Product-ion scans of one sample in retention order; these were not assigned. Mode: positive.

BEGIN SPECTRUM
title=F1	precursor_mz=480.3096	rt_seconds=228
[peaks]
86.0669;33,
166.0677;34,
180.0800;77,
197.1149;32,
203.0865;32,
258.1219;32,
271.1287;68,
303.1542;33,
359.1528;221,
380.3273;95,
382.3395;820,
383.3405;159,
384.3435;33,
400.3521;229,
401.3562;80,
463.2582;44,
478.2911;68,
480.3101;999
END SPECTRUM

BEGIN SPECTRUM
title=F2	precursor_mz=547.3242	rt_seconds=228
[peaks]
86.0667;86,
126.0651;80,
180.0795;134,
198.0996;48,
213.1171;87,
225.1225;109,
239.1381;50,
271.1314;80,
272.1392;200,
297.1490;300,
298.1552;446,
299.1590;147,
421.2339;55,
422.2410;181,
423.2426;135,
545.2574;58,
545.3156;400,
547.3276;999
END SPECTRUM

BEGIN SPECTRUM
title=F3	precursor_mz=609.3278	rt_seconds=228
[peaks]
124.0491;57,
138.0674;16,
164.0490;64,
180.0821;939,
181.0849;88,
182.0615;51,
182.0876;22,
287.1281;44,
303.1590;999,
304.1613;169,
305.1674;27,
317.1359;24,
482.2254;107,
483.2292;36,
484.2419;113,
485.2463;36,
607.3116;94,
609.3279;188
END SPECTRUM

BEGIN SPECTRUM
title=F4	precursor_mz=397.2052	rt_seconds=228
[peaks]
133.0749;28,
145.0769;25,
168.0785;33,
180.0874;61,
197.0641;29,
198.0700;46,
199.0782;27,
210.0699;25,
211.0859;34,
212.0896;59,
213.1491;39,
235.1127;25,
257.0910;110,
272.1157;999,
273.1166;208,
348.1777;25,
373.7286;25,
395.2031;64
END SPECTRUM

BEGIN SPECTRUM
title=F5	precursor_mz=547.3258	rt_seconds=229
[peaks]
180.0801;228,
211.1078;53,
213.1217;43,
238.1304;45,
239.1346;44,
253.0855;44,
271.1290;88,
272.1375;306,
273.1379;46,
293.1703;51,
297.1464;177,
298.1541;432,
299.1565;92,
300.1603;85,
422.2375;231,
545.1938;47,
545.3060;323,
547.3254;999
END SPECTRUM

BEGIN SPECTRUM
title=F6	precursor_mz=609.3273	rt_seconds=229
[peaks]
124.0497;59,
136.0512;15,
164.0490;74,
180.0823;797,
181.0848;99,
182.0616;52,
287.1266;51,
303.1592;999,
304.1627;193,
305.1675;20,
472.2394;26,
482.2254;140,
483.2308;46,
484.2392;102,
485.2407;35,
486.2513;14,
607.3121;135,
609.3265;196
END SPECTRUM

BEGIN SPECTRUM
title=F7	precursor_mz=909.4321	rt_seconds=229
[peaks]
180.0820;202,
201.0848;51,
229.1004;60,
293.1677;66,
313.1121;47,
373.1693;52,
427.2597;47,
432.2379;55,
507.2028;47,
572.6807;57,
594.2498;50,
595.3486;86,
615.2624;84,
643.2656;381,
644.2654;69,
645.2699;51,
758.3741;55,
909.4319;999
END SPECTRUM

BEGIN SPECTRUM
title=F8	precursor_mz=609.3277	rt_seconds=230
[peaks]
124.0503;67,
138.0670;40,
164.0498;49,
180.0819;970,
181.0851;146,
182.0609;52,
287.1266;31,
303.1590;999,
304.1633;162,
305.1709;48,
347.1491;27,
472.2385;26,
482.2256;154,
483.2279;51,
484.2378;106,
485.2393;39,
607.3072;150,
609.3287;305
END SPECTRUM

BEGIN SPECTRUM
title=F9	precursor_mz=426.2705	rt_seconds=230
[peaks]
109.0744;48,
136.0503;51,
150.0677;68,
168.0826;63,
180.0785;82,
245.1779;49,
272.1342;50,
284.0971;52,
293.1725;123,
300.1697;105,
301.1763;278,
302.1840;123,
305.1671;70,
345.1807;56,
355.2531;62,
408.1714;72,
424.1732;53,
426.2704;999
END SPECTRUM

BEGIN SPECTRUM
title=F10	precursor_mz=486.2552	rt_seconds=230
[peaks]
83.0539;100,
120.0559;120,
133.0784;116,
152.0473;658,
166.0657;104,
168.0803;337,
180.0820;697,
181.0862;244,
189.1043;123,
194.0621;500,
293.1726;276,
305.1771;515,
345.1711;102,
359.1523;172,
362.1262;114,
484.1886;142,
484.2305;148,
486.2545;999
END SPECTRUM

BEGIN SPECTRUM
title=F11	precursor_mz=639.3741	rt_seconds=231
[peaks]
120.0549;62,
180.0815;237,
181.0839;60,
211.1019;61,
293.1731;68,
301.1451;114,
305.1757;78,
329.1387;69,
343.1571;121,
344.1614;374,
345.1661;98,
468.2469;593,
469.2522;198,
593.3339;999,
594.3327;446,
595.3421;96,
637.3303;78,
639.3749;524
END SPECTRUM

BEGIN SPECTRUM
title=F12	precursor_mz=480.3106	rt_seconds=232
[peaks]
180.0796;18,
382.3390;999,
383.3419;268,
384.3462;39,
400.3508;21,
433.1940;11,
478.2908;14,
480.3112;276
END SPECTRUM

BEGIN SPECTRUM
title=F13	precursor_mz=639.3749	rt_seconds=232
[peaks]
180.0828;138,
211.1042;69,
283.1263;82,
285.1441;163,
289.1448;63,
301.1431;125,
303.1585;72,
343.1561;137,
344.1638;671,
345.1354;76,
345.1656;130,
468.2431;974,
469.2466;378,
593.3319;999,
594.3363;438,
595.3406;103,
637.3282;108,
639.3759;524
END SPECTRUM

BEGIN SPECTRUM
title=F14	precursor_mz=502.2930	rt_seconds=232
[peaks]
86.0658;16,
166.0616;17,
168.0813;25,
180.0824;80,
181.0847;27,
210.0598;68,
213.1497;23,
233.0802;18,
266.1324;18,
305.1712;38,
345.1789;16,
382.3388;999,
383.3412;313,
384.3470;34,
447.1150;16,
499.1573;22,
500.2844;22,
502.2922;728
END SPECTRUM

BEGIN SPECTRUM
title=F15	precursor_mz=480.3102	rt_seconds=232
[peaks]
168.0783;14,
180.0823;21,
293.1721;13,
382.3391;999,
383.3437;329,
384.3448;38,
385.3480;10,
400.3495;29,
401.3538;12,
477.3137;19,
478.2882;14,
478.3210;18,
480.3102;271
END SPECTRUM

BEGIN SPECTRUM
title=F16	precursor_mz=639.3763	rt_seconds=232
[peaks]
180.0816;460,
211.1065;109,
285.1470;143,
301.1454;163,
303.1609;104,
329.1362;130,
343.1541;174,
344.1628;587,
345.1640;172,
347.1482;117,
468.2448;777,
469.2508;256,
470.2514;95,
593.3340;999,
594.3374;419,
595.3445;108,
637.3286;117,
639.3749;625
END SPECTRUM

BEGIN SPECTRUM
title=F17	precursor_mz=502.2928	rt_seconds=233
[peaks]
119.0586;30,
123.0518;33,
126.0657;44,
159.0972;26,
168.0792;31,
180.0821;112,
210.0587;98,
229.1205;25,
293.1696;59,
305.1765;56,
345.1387;42,
382.3394;999,
383.3443;252,
384.3530;25,
470.2634;29,
489.2385;25,
500.3300;30,
502.2936;766
END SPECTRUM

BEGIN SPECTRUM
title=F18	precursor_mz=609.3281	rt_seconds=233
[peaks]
120.0541;36,
124.0501;60,
138.0671;21,
164.0493;63,
180.0817;995,
181.0850;120,
182.0611;64,
182.0870;17,
287.1263;59,
303.1589;999,
304.1629;186,
305.1709;64,
317.1381;37,
347.1507;27,
484.2406;353,
485.2441;81,
486.2462;22,
609.3291;362
END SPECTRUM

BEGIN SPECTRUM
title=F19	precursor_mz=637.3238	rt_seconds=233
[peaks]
180.0815;999,
181.0846;156,
269.1129;81,
285.1456;235,
303.1602;350,
304.1617;84,
343.1537;247,
344.1636;543,
345.1360;101,
345.1673;134,
347.1519;643,
348.1559;163,
468.2452;515,
469.2481;186,
593.3365;809,
594.3376;188,
635.3339;99,
637.3204;307
END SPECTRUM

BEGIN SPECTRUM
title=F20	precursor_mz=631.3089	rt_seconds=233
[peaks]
132.0193;123,
168.0803;202,
180.0809;442,
202.0658;282,
204.0456;314,
205.0533;145,
228.1060;65,
299.1658;72,
303.1622;130,
325.1423;268,
329.1365;547,
330.1417;243,
467.2434;66,
469.2344;68,
628.2592;81,
629.2097;78,
629.2839;66,
631.3132;999
END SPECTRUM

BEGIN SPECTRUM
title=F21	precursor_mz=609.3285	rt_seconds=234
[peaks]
124.0502;62,
138.0680;24,
164.0492;71,
180.0821;927,
181.0860;100,
182.0622;63,
182.0887;20,
287.1264;71,
303.1591;999,
304.1624;183,
305.1739;84,
317.1371;22,
347.1499;21,
472.2387;20,
484.2390;334,
485.2466;70,
486.2473;25,
609.3282;344
END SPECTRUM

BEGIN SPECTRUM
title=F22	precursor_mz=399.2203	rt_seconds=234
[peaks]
107.0206;194,
108.0534;103,
126.0650;141,
149.0379;33,
150.0691;215,
166.0618;39,
168.0808;999,
169.0828;93,
180.0830;109,
274.1319;273,
275.1326;78,
275.1584;188,
276.1599;54,
293.1745;764,
294.1754;122,
339.2013;43,
381.1652;38,
399.2191;436
END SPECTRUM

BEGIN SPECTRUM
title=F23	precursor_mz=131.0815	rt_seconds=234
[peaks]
83.0181;167,
83.0534;139,
85.9854;51,
86.0663;108,
87.0121;32,
87.9826;65,
89.0300;771,
90.0143;70,
90.0330;72,
90.9484;51,
95.0558;89,
101.0348;156,
103.0473;116,
103.9821;205,
105.9921;30,
118.9573;65,
121.9924;123,
131.0819;999
END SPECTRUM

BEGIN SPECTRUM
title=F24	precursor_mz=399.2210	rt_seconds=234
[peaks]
107.0216;175,
108.0243;27,
108.0529;61,
126.0659;38,
150.0693;128,
166.0627;34,
168.0806;753,
169.0829;119,
180.0819;29,
233.1479;57,
274.1309;272,
275.1360;77,
275.1628;183,
276.1621;35,
293.1735;999,
294.1776;181,
397.2546;42,
399.2213;637
END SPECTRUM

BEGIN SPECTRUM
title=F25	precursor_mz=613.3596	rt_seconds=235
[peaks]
120.0551;13,
121.0630;15,
126.0660;16,
138.0672;15,
162.0737;11,
180.0819;999,
181.0856;128,
303.1574;55,
304.1594;30,
305.1741;274,
306.1793;41,
485.2531;11,
610.3289;13,
611.3391;19,
613.3599;89
END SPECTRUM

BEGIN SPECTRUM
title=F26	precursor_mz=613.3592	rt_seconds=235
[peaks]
120.0534;14,
126.0672;20,
138.0685;20,
180.0820;999,
181.0858;131,
303.1558;67,
304.1633;14,
305.1745;446,
306.1795;92,
307.1841;15,
610.3318;12,
611.3454;26,
613.3585;226
END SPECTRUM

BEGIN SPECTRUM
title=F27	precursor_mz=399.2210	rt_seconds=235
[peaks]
107.0218;194,
108.0530;95,
123.0557;29,
133.0784;38,
150.0691;206,
157.0801;29,
166.0738;34,
168.0806;999,
169.0852;63,
180.0840;60,
233.1483;45,
274.1306;289,
275.1622;169,
293.1731;890,
294.1785;64,
383.1971;28,
397.2320;28,
399.2225;536
END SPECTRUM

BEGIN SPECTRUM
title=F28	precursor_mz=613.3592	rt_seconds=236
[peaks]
120.0542;17,
126.0662;12,
180.0820;999,
181.0853;106,
303.1587;25,
304.1632;13,
305.1753;453,
306.1795;80,
307.1849;11,
321.1692;10,
611.3434;21,
613.3611;191
END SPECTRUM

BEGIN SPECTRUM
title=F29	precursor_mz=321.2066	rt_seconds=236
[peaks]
83.0545;67,
119.0575;24,
120.0521;25,
121.0585;21,
126.0658;85,
136.0878;346,
137.0931;16,
150.1021;28,
151.1067;18,
178.1024;83,
180.0849;25,
194.0981;51,
196.1149;999,
197.1173;107,
261.1822;180,
303.1967;16,
304.1882;17,
321.2063;465
END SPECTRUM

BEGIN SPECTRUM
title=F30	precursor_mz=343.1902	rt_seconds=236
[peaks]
147.0302;29,
147.0719;29,
148.0549;41,
174.0020;39,
180.0850;170,
202.0676;26,
225.0864;27,
232.9052;32,
238.0209;28,
260.1067;27,
286.0670;29,
290.1003;30,
291.1927;27,
307.1915;37,
318.0993;27,
335.1317;28,
341.1803;37,
343.1905;999
END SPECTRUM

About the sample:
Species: Homo sapiens
Acquired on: maXis
Study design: Evaluation of a fecal sampling kit by LC-MS, comparing swab storage solutions of 95% versus 100% ethanol. Kit components (swabs, solutions) and solvents were run as blanks alongside human fecal swab samples.
Treatment: storage in 95% ethanol
Material: feces on swab
Dataset: 20200205 FecalKit LCMS Evaluation
